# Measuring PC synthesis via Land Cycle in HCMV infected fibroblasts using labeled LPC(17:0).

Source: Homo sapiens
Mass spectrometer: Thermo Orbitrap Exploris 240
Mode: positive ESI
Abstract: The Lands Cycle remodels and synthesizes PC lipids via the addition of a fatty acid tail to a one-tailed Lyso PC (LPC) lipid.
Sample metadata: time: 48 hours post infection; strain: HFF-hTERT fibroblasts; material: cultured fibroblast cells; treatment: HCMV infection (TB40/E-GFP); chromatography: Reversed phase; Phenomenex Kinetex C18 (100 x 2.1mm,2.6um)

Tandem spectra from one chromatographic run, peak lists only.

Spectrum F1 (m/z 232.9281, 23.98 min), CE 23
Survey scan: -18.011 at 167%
53.073 86
105.026 95
105.111 92
113.863 83
158.075 100
171.855 93

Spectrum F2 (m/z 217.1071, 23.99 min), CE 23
65.990 19
110.007 22
155.070 36
209.236 18
217.106 100

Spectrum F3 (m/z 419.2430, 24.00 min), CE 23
94.079 97
179.116 100
270.037 89
281.808 83

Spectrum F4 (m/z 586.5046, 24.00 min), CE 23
71.000 96
96.907 98
156.874 90
442.482 100

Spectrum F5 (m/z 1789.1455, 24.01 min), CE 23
212.664 87
225.129 86
511.753 86
588.632 91
1526.085 97
1751.084 100

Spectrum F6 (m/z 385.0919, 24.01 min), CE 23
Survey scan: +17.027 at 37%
50.957 8
52.032 7
52.957 8
63.932 7
76.016 7
94.051 8
135.111 7
135.847 8
227.074 8
385.092 100

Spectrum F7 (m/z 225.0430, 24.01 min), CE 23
111.998 33
136.971 33
178.830 29
197.229 28
225.043 100

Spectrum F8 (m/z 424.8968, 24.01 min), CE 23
64.011 100
179.781 100

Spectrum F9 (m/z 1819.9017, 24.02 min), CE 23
163.457 79
173.863 73
244.403 79
276.299 81
302.337 74
321.734 73
364.040 77
367.903 100
425.084 98
546.971 85
671.789 87
730.107 75
1277.010 80
1695.499 91

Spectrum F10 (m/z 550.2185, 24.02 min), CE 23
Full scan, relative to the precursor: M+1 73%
121.150 75
130.059 77
133.926 94
148.944 80
177.117 74
179.945 83
183.170 77
201.250 83
222.927 89
245.104 100
541.927 95

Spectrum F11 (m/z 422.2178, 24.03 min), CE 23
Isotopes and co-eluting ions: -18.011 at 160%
77.088 96
177.963 86
194.993 88
254.899 94
266.210 100

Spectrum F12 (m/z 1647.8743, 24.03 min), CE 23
206.135 85
231.513 87
245.137 82
261.822 82
347.692 88
388.028 74
1041.805 100
1121.535 87
1149.232 83
1154.751 88
